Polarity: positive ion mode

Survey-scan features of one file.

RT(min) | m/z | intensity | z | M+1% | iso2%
0.70 | 110.002 | 7.6e2 | - | - | -
0.70 | 111.011 | 2.8e2 | - | - | -
0.70 | 200.978 | 2.0e2 | - | - | -
0.70 | 641.882 | 1.5e2 | - | - | -
0.70 | 671.840 | 1.5e2 | 1 | 65 | -
0.70 | 225.993 | 1.4e2 | - | - | -
0.70 | 183.967 | 8.9e1 | - | - | -
0.70 | 643.865 | 7.2e1 | - | - | -
0.70 | 270.952 | 6.4e1 | - | - | -
0.70 | 273.978 | 6.4e1 | - | - | -
0.70 | 524.903 | 6.0e1 | - | - | -
0.71 | 223.991 | 4.0e2 | - | - | -
0.71 | 182.965 | 3.0e2 | - | - | -
0.71 | 112.008 | 2.8e2 | - | - | -
0.71 | 129.040 | 2.8e2 | - | - | -
0.71 | 254.948 | 2.4e2 | - | - | -
0.71 | 638.890 | 1.8e2 | - | - | -
0.71 | 382.934 | 1.7e2 | - | - | -
0.71 | 243.023 | 1.5e2 | - | - | -
0.71 | 639.890 | 1.5e2 | - | - | -
0.71 | 669.839 | 1.4e2 | - | - | -
0.71 | 670.845 | 1.4e2 | - | - | -
0.71 | 642.883 | 1.2e2 | - | - | -
0.71 | 114.990 | 1.1e2 | - | - | -
0.71 | 184.965 | 1.0e2 | - | - | -
0.71 | 383.937 | 8.8e1 | - | - | -
0.71 | 414.893 | 8.1e1 | - | - | -
0.71 | 214.920 | 6.7e1 | - | - | -
0.71 | 700.800 | 6.2e1 | - | - | -
0.72 | 213.919 | 2.3e2 | - | - | -
0.72 | 128.022 | 1.8e2 | - | - | -
0.72 | 224.996 | 1.4e2 | - | - | -
0.72 | 170.070 | 1.0e2 | - | - | -
0.72 | 415.890 | 8.1e1 | - | - | -
0.72 | 127.028 | 7.5e1 | - | - | -
0.73 | 140.964 | 3.0e2 | - | - | -
0.73 | 299.909 | 1.1e2 | - | - | -
0.73 | 112.970 | 1.0e2 | - | - | -
0.74 | 151.041 | 1.0e2 | - | - | -
0.76 | 351.826 | 2.6e2 | - | - | -
0.78 | 526.764 | 3.0e2 | - | - | -
0.78 | 442.800 | 2.4e2 | - | - | -
0.78 | 528.763 | 1.6e2 | - | - | -
0.78 | 610.726 | 1.1e2 | - | - | -
0.78 | 444.800 | 9.1e1 | - | - | -
0.78 | 612.724 | 6.1e1 | - | - | -
0.79 | 542.734 | 1.0e3 | - | - | -
0.79 | 458.774 | 7.6e2 | - | - | -
0.79 | 544.733 | 5.3e2 | - | - | -
0.79 | 460.774 | 3.9e2 | - | - | -
0.79 | 716.622 | 2.8e2 | - | - | -
0.79 | 274.878 | 2.5e2 | - | - | -
0.79 | 718.617 | 2.0e2 | - | - | -
0.79 | 702.633 | 1.0e2 | - | - | -
0.79 | 462.775 | 8.7e1 | - | - | -
0.79 | 720.610 | 6.3e1 | - | - | -
0.79 | 290.848 | 2.7e3 | - | - | -
0.79 | 206.884 | 1.6e3 | - | - | -
0.79 | 122.925 | 1.0e3 | - | - | -
0.79 | 292.851 | 9.7e2 | - | - | -
0.79 | 208.888 | 5.3e2 | - | - | -
0.79 | 632.658 | 3.0e2 | - | - | -
0.79 | 124.925 | 1.9e2 | - | - | -
0.79 | 626.698 | 1.6e2 | - | - | -
0.79 | 294.852 | 1.4e2 | - | - | -
0.79 | 546.734 | 1.3e2 | - | - | -
0.79 | 700.636 | 1.3e2 | - | - | -
0.79 | 207.896 | 9.2e1 | - | - | -
0.80 | 790.574 | 8.8e1 | - | - | -
0.81 | 208.977 | 6.1e2 | - | - | -
0.82 | 175.121 | 1.8e2 | - | - | -
0.82 | 204.875 | 1.7e2 | - | - | -
0.83 | 104.103 | 6.3e2 | - | - | -
0.83 | 171.020 | 1.9e2 | - | - | -
0.83 | 468.757 | 9.8e1 | - | - | -
0.83 | 105.114 | 8.4e1 | - | - | -
0.83 | 348.786 | 8.1e1 | - | - | -
0.84 | 310.834 | 1.4e2 | - | - | -
0.84 | 184.076 | 1.2e2 | - | - | -
0.85 | 174.898 | 1.8e2 | - | - | -
0.85 | 186.022 | 1.5e2 | - | - | -
0.85 | 258.116 | 9.2e1 | - | - | -
0.85 | 305.141 | 6.9e1 | - | - | -
0.85 | 148.060 | 5.9e2 | 1 | 8 | -
0.85 | 130.049 | 4.7e2 | - | - | -
0.85 | 102.057 | 1.3e2 | - | - | -
0.86 | 147.078 | 2.9e2 | - | - | -
0.86 | 104.072 | 1.6e2 | - | - | -
0.87 | 219.030 | 2.4e2 | - | - | -
0.89 | 455.120 | 6.1e2 | - | - | -
0.89 | 457.120 | 7.6e1 | - | - | -
0.90 | 138.055 | 3.1e2 | - | - | -
0.90 | 293.068 | 7.0e2 | - | - | -
0.91 | 116.070 | 4.5e2 | - | - | -
0.91 | 247.052 | 7.0e1 | - | - | -
0.92 | 543.136 | 6.4e2 | 1 | 22 | 13
0.92 | 335.069 | 3.6e2 | - | - | -
0.92 | 490.186 | 3.0e2 | - | - | -
0.92 | 343.128 | 2.0e2 | - | - | -
0.92 | 127.042 | 1.9e2 | - | - | -
0.92 | 145.052 | 1.3e2 | - | - | -
0.92 | 161.096 | 1.2e2 | - | - | -
0.92 | 261.044 | 1.2e2 | - | - | -
0.92 | 783.226 | 1.1e2 | - | - | -
0.92 | 476.171 | 9.6e1 | - | - | -
0.92 | 163.062 | 8.3e1 | - | - | -
0.92 | 441.109 | 7.2e1 | - | - | -
0.93 | 348.074 | 7.1e2 | 1 | 15 | -
0.93 | 263.020 | 5.4e2 | - | - | -
0.93 | 365.111 | 3.5e2 | - | - | -
0.93 | 148.063 | 2.4e2 | - | - | -
0.93 | 503.213 | 1.7e2 | - | - | -
0.93 | 484.122 | 1.2e2 | - | - | -
0.93 | 1066.329 | 7.5e1 | - | - | -
0.93 | 136.064 | 6.4e1 | - | - | -
0.94 | 381.068 | 3.2e3 | - | - | -
0.94 | 382.082 | 9.8e2 | - | - | -
0.94 | 383.083 | 7.7e2 | - | - | -
0.94 | 723.202 | 4.3e2 | 1 | 29 | -
0.94 | 738.159 | 1.0e2 | 1 | 69 | -
0.94 | 613.162 | 8.6e1 | - | - | -
0.95 | 460.206 | 3.9e2 | - | - | -
0.95 | 1201.246 | 6.0e1 | - | - | -
0.96 | 118.087 | 2.9e2 | 1 | 9 | -
0.96 | 277.038 | 2.0e2 | - | - | -
0.97 | 517.009 | 1.4e2 | - | - | -
0.97 | 623.067 | 9.5e1 | - | - | -
0.98 | 242.993 | 4.3e2 | - | - | -
0.98 | 280.950 | 7.3e1 | - | - | -
1.31 | 152.060 | 6.3e1 | - | - | -
1.32 | 277.040 | 8.0e1 | - | - | -
1.33 | 348.075 | 6.9e2 | 1 | 12 | -
1.33 | 118.088 | 2.1e2 | - | - | -
1.33 | 146.096 | 8.7e1 | - | - | -
1.34 | 185.011 | 7.8e1 | - | - | -
1.41 | 133.035 | 7.1e1 | - | - | -
1.42 | 150.061 | 1.3e2 | - | - | -
1.48 | 113.026 | 6.6e1 | - | - | -
1.49 | 169.015 | 1.9e2 | 1 | 7 | -
1.49 | 242.996 | 1.7e2 | - | - | -
1.49 | 449.979 | 6.5e1 | - | - | -
1.49 | 141.021 | 5.9e1 | - | - | -
1.51 | 438.986 | 2.2e2 | - | - | -
1.51 | 437.981 | 2.5e2 | - | - | -
1.51 | 129.020 | 2.4e2 | - | - | -
1.51 | 139.005 | 2.0e2 | - | - | -
1.51 | 157.016 | 8.2e1 | - | - | -
1.51 | 440.988 | 8.0e1 | - | - | -
1.51 | 230.996 | 6.7e1 | - | - | -
1.52 | 393.991 | 2.2e2 | - | - | -
1.52 | 157.018 | 6.7e1 | - | - | -
1.52 | 111.008 | 6.3e1 | - | - | -
1.53 | 337.095 | 1.2e2 | - | - | -
1.79 | 123.046 | 1.9e2 | - | - | -
1.81 | 322.089 | 2.6e2 | 2 | 24 | -
1.81 | 643.176 | 1.3e2 | - | - | -
1.81 | 130.052 | 6.0e1 | - | - | -
1.83 | 332.140 | 1.4e2 | - | - | -
1.84 | 229.161 | 6.0e1 | - | - | -
1.87 | 183.088 | 8.5e1 | - | - | -
1.87 | 147.048 | 6.8e1 | - | - | -
1.88 | 182.080 | 5.6e2 | - | - | -
1.88 | 165.055 | 4.0e2 | 1 | 11 | 2
1.88 | 613.165 | 2.4e2 | - | - | -
1.88 | 136.077 | 2.1e2 | 1 | 14 | -
1.88 | 408.007 | 8.2e1 | - | - | -
1.89 | 307.084 | 2.7e2 | 2 | 29 | -
1.89 | 101.024 | 1.6e2 | - | - | -
1.89 | 346.062 | 1.4e2 | - | - | -
1.95 | 132.100 | 4.4e2 | - | - | -
1.98 | 269.112 | 3.4e2 | - | - | -
1.98 | 136.063 | 2.8e2 | - | - | -
2.04 | 132.097 | 5.9e2 | - | - | -
2.04 | 152.059 | 1.1e2 | - | - | -
2.05 | 133.110 | 8.0e1 | - | - | -
2.05 | 284.101 | 7.1e1 | - | - | -
2.11 | 346.120 | 8.2e1 | - | - | -
2.12 | 334.167 | 8.6e1 | - | - | -
2.17 | 141.962 | 7.5e1 | - | - | -
2.54 | 131.053 | 9.0e1 | - | - | -
2.55 | 167.092 | 2.4e2 | - | - | -
2.55 | 121.085 | 1.7e2 | - | - | -
2.55 | 131.051 | 8.9e1 | - | - | -
2.55 | 149.062 | 5.8e1 | - | - | -
2.64 | 384.120 | 1.0e2 | - | - | -
2.66 | 281.154 | 1.1e2 | - | - | -
2.70 | 220.120 | 4.1e2 | 1 | 13 | -
2.71 | 404.153 | 8.4e1 | 1 | 23 | -
2.71 | 308.099 | 8.1e1 | - | - | -
2.72 | 219.138 | 2.0e2 | - | - | -
2.78 | 404.158 | 6.6e1 | - | - | -
2.85 | 203.145 | 1.1e2 | - | - | -
2.85 | 233.152 | 1.1e2 | - | - | -
2.85 | 219.050 | 6.1e1 | - | - | -
2.92 | 475.184 | 8.2e1 | - | - | -
2.93 | 243.139 | 6.2e1 | - | - | -
3.04 | 501.127 | 1.2e2 | - | - | -
3.08 | 231.174 | 9.0e1 | - | - | -
3.09 | 235.148 | 1.3e2 | 1 | 21 | -
3.10 | 229.161 | 7.8e1 | - | - | -
3.13 | 448.198 | 5.4e2 | 1 | 24 | -
3.13 | 113.967 | 6.4e1 | - | - | -
3.14 | 158.965 | 6.7e1 | - | - | -
3.19 | 188.067 | 7.6e2 | - | - | -
3.19 | 205.099 | 4.7e2 | - | - | -
3.19 | 189.075 | 1.8e2 | - | - | -
3.21 | 307.178 | 7.4e1 | - | - | -
3.26 | 561.249 | 1.4e2 | 1 | 32 | -
3.32 | 141.962 | 7.4e1 | - | - | -
3.33 | 231.173 | 1.9e2 | - | - | -
3.50 | 611.168 | 7.7e1 | - | - | -
3.54 | 347.136 | 7.7e1 | - | - | -
3.56 | 438.192 | 1.3e2 | - | - | -
3.59 | 584.147 | 1.1e2 | - | - | -
3.59 | 580.147 | 9.6e1 | - | - | -
3.60 | 582.158 | 1.5e3 | 1 | 30 | -
3.60 | 1161.300 | 1.4e2 | 1 | 56 | 22
3.60 | 613.148 | 9.3e1 | - | - | -
3.60 | 563.142 | 8.3e1 | - | - | -
3.61 | 579.133 | 5.9e1 | - | - | -
3.64 | 177.059 | 1.0e2 | - | - | -
3.65 | 449.110 | 7.2e1 | - | - | -
3.66 | 158.965 | 6.4e1 | - | - | -
3.66 | 449.117 | 6.3e1 | - | - | -
3.71 | 437.208 | 6.6e1 | - | - | -
3.76 | 408.184 | 1.7e2 | 1 | 28 | -
3.78 | 595.170 | 1.7e2 | 1 | 36 | -
3.80 | 582.159 | 1.9e3 | - | - | -
3.80 | 563.145 | 1.1e2 | - | - | -
3.81 | 580.146 | 1.3e2 | - | - | -
3.81 | 579.145 | 7.5e1 | - | - | -
3.83 | 727.213 | 7.0e1 | - | - | -
3.83 | 141.962 | 6.8e1 | - | - | -
3.85 | 408.184 | 2.4e2 | - | - | -
3.85 | 608.116 | 7.9e1 | - | - | -
3.85 | 634.072 | 7.7e1 | 1 | 57 | -
3.85 | 406.177 | 6.8e1 | - | - | -
3.86 | 581.146 | 5.1e3 | - | - | -
3.86 | 583.163 | 5.4e2 | - | - | -
3.86 | 245.190 | 2.0e2 | - | - | -
3.86 | 422.165 | 1.1e2 | - | - | -
3.87 | 1146.320 | 6.2e1 | - | - | -
3.88 | 565.154 | 4.2e3 | - | - | -
3.88 | 566.164 | 1.5e3 | 1 | 27 | -
3.88 | 547.150 | 1.1e2 | - | - | -
3.90 | 233.089 | 1.3e2 | - | - | -
3.92 | 449.114 | 2.2e2 | - | - | -
3.92 | 1221.325 | 1.5e2 | - | - | -
3.92 | 612.173 | 3.2e3 | 1 | 29 | -
3.92 | 610.161 | 1.7e2 | - | - | -
3.92 | 643.161 | 1.5e2 | - | - | -
3.92 | 664.080 | 1.4e2 | - | - | -
3.93 | 515.147 | 6.8e1 | - | - | -
3.97 | 422.168 | 1.1e2 | - | - | -
3.99 | 595.172 | 3.0e2 | 1 | 29 | -
4.00 | 337.057 | 9.1e2 | - | - | -
4.00 | 338.064 | 1.9e2 | - | - | -
4.00 | 355.073 | 1.4e2 | - | - | -
4.03 | 652.816 | 1.2e2 | 2 | 57 | -
4.03 | 209.157 | 5.9e1 | - | - | -
4.04 | 245.190 | 2.2e2 | - | - | -
4.06 | 565.155 | 3.8e3 | 1 | 37 | 10
4.07 | 727.218 | 1.3e2 | - | - | -
4.08 | 340.078 | 5.9e2 | - | - | -
4.08 | 341.086 | 1.5e2 | - | - | -
4.08 | 437.994 | 9.4e1 | - | - | -
4.08 | 434.022 | 7.7e1 | - | - | -
4.11 | 449.107 | 2.0e3 | - | - | -
4.11 | 450.117 | 5.5e2 | - | - | -
4.11 | 151.044 | 5.9e1 | - | - | -
4.12 | 141.961 | 5.8e1 | - | - | -
4.15 | 566.163 | 2.5e3 | 1 | 29 | 6
4.15 | 1183.236 | 8.4e1 | - | - | -
4.15 | 610.272 | 7.4e1 | - | - | -
4.15 | 569.188 | 5.9e1 | - | - | -
4.16 | 547.153 | 1.9e2 | 1 | 30 | -
4.16 | 1182.232 | 6.5e1 | - | - | -
4.16 | 592.121 | 5.9e1 | - | - | -
4.21 | 158.966 | 6.1e1 | - | - | -
4.24 | 236.181 | 5.5e2 | - | - | -
4.24 | 237.195 | 7.2e1 | - | - | -
4.25 | 235.168 | 1.4e3 | - | - | -
4.27 | 1242.238 | 7.7e1 | - | - | -
4.28 | 596.177 | 3.5e3 | 1 | 32 | 7
4.28 | 433.120 | 2.5e2 | - | - | -
4.29 | 648.087 | 1.9e2 | - | - | -
4.29 | 649.092 | 1.7e2 | - | - | -
4.29 | 1243.252 | 1.1e2 | - | - | -
4.29 | 596.719 | 8.8e1 | - | - | -
4.30 | 536.230 | 7.5e1 | 1 | 28 | -
4.31 | 338.096 | 9.4e1 | - | - | -
4.32 | 141.963 | 6.5e1 | - | - | -
4.33 | 480.228 | 5.0e2 | 1 | 32 | -
4.38 | 757.205 | 4.6e3 | 1 | 38 | 12
4.38 | 565.158 | 1.6e2 | - | - | -
4.38 | 179.075 | 9.4e1 | - | - | -
4.41 | 787.217 | 3.8e3 | 1 | 39 | 14
4.41 | 626.188 | 3.6e3 | 1 | 32 | 7
4.41 | 482.244 | 3.8e2 | 1 | 30 | -
4.41 | 463.129 | 1.6e2 | - | - | -
4.41 | 678.095 | 1.4e2 | - | - | -
4.41 | 679.099 | 1.1e2 | 1 | 51 | -
4.45 | 480.229 | 4.3e2 | 1 | 27 | -
4.49 | 482.243 | 2.7e2 | - | - | -
4.52 | 653.144 | 1.1e2 | - | - | -
4.52 | 683.152 | 8.9e2 | 1 | 36 | 11
4.53 | 279.177 | 1.4e2 | - | - | -
4.55 | 433.121 | 3.0e2 | 1 | 28 | -
4.57 | 757.206 | 9.1e1 | - | - | -
4.57 | 158.965 | 6.7e1 | - | - | -
4.58 | 787.218 | 8.3e1 | - | - | -
4.63 | 339.076 | 2.3e2 | - | - | -
4.64 | 358.149 | 8.6e1 | 1 | 40 | -
4.64 | 669.175 | 7.8e1 | - | - | -
4.65 | 503.198 | 6.5e2 | 1 | 32 | 6
4.65 | 538.237 | 1.3e2 | - | - | -
4.65 | 323.135 | 1.3e2 | - | - | -
4.65 | 593.163 | 8.8e1 | - | - | -
4.66 | 757.208 | 3.1e2 | 1 | 36 | 13
4.66 | 323.131 | 1.1e2 | - | - | -
4.66 | 520.204 | 8.8e1 | - | - | -
4.67 | 787.217 | 1.1e2 | 1 | 30 | -
4.68 | 331.160 | 1.1e2 | - | - | -
4.68 | 147.046 | 8.3e1 | - | - | -
4.74 | 449.116 | 2.8e2 | 1 | 28 | -
4.74 | 339.079 | 8.0e1 | - | - | -
4.76 | 321.065 | 1.2e2 | - | - | -
4.76 | 479.126 | 1.0e2 | - | - | -
4.79 | 595.173 | 6.7e1 | - | - | -
4.84 | 801.231 | 6.5e3 | 1 | 42 | 14
4.84 | 855.159 | 7.4e1 | - | - | -
4.85 | 177.058 | 7.3e1 | - | - | -
4.85 | 854.145 | 6.6e1 | - | - | -
4.85 | 741.209 | 3.4e3 | 1 | 41 | 12
4.86 | 493.139 | 5.0e2 | 1 | 26 | 11
4.86 | 331.087 | 4.8e2 | 1 | 20 | -
4.86 | 824.139 | 9.5e1 | - | - | -
4.87 | 772.223 | 3.5e3 | 1 | 33 | 8
4.87 | 775.210 | 8.6e1 | - | - | -
4.90 | 385.134 | 1.0e2 | - | - | -
4.90 | 655.196 | 3.5e2 | - | - | -
4.95 | 515.163 | 2.5e2 | - | - | -
4.97 | 182.194 | 8.6e1 | - | - | -
4.99 | 671.200 | 7.2e1 | 1 | 45 | -
5.01 | 569.323 | 6.6e1 | 2 | 75 | -
5.03 | 639.197 | 1.3e3 | 1 | 33 | 9
5.06 | 655.199 | 5.9e1 | 1 | 36 | -
5.07 | 609.187 | 9.5e1 | - | - | -
5.09 | 577.164 | 4.0e2 | 1 | 29 | -
5.10 | 578.162 | 1.1e2 | - | - | -
5.12 | 625.183 | 2.4e2 | 1 | 34 | -
5.12 | 741.212 | 4.5e2 | 1 | 38 | -
5.14 | 801.240 | 1.2e2 | - | - | -
5.15 | 801.229 | 1.2e2 | - | - | -
5.16 | 771.220 | 4.4e2 | - | - | -
5.22 | 209.160 | 6.3e1 | - | - | -
5.23 | 353.093 | 3.1e2 | 1 | 20 | -
5.25 | 859.199 | 4.3e2 | 1 | 51 | -
5.28 | 588.092 | 6.4e1 | - | - | -
5.29 | 1038.187 | 1.1e2 | 1 | 64 | -
5.29 | 493.129 | 3.8e3 | 1 | 39 | -
5.29 | 985.271 | 1.0e3 | 1 | 53 | 20
5.29 | 495.148 | 4.1e2 | - | - | -
5.29 | 492.134 | 1.1e2 | - | - | -
5.29 | 829.187 | 6.5e1 | - | - | -
5.30 | 522.253 | 8.0e1 | - | - | -
5.30 | 331.089 | 7.4e1 | - | - | -
5.31 | 214.183 | 1.4e2 | 1 | 19 | -
5.32 | 463.129 | 2.9e2 | 1 | 28 | -
5.35 | 195.141 | 7.1e1 | - | - | -
5.50 | 831.238 | 3.8e2 | 1 | 41 | -
5.51 | 493.140 | 4.1e2 | 1 | 28 | -
5.52 | 745.200 | 9.4e1 | - | - | -
5.53 | 719.225 | 7.0e2 | 1 | 37 | 9
5.53 | 689.213 | 5.1e2 | 1 | 34 | -
5.53 | 754.260 | 1.1e2 | 1 | 44 | -
5.54 | 515.163 | 1.9e2 | 1 | 33 | -
5.63 | 659.206 | 8.8e1 | - | - | -
5.64 | 719.233 | 8.3e1 | 1 | 29 | -
5.65 | 599.315 | 5.9e1 | - | - | -
5.67 | 801.233 | 2.7e2 | 1 | 45 | -
5.68 | 567.180 | 7.6e1 | 1 | 41 | -
5.72 | 689.215 | 4.7e2 | 1 | 41 | -
5.78 | 411.044 | 2.2e2 | - | - | -
5.80 | 579.143 | 1.1e2 | - | - | -
5.83 | 557.173 | 2.8e2 | - | - | -
5.89 | 237.960 | 6.1e1 | - | - | -
5.94 | 1461.191 | 6.0e1 | - | - | -
6.00 | 141.963 | 9.0e1 | - | - | -
6.05 | 699.196 | 1.0e2 | - | - | -
6.06 | 659.208 | 6.6e1 | - | - | -
6.13 | 689.216 | 1.5e2 | - | - | -
6.23 | 557.178 | 6.4e1 | - | - | -
6.29 | 689.216 | 7.4e1 | - | - | -
6.31 | 179.149 | 5.9e1 | - | - | -
6.32 | 430.135 | 9.8e1 | 1 | 41 | -
6.40 | 797.268 | 1.3e2 | - | - | -
6.40 | 778.232 | 6.6e1 | 1 | 52 | -
6.41 | 761.234 | 1.4e3 | 1 | 38 | 13
6.41 | 557.170 | 6.2e2 | 1 | 35 | 9
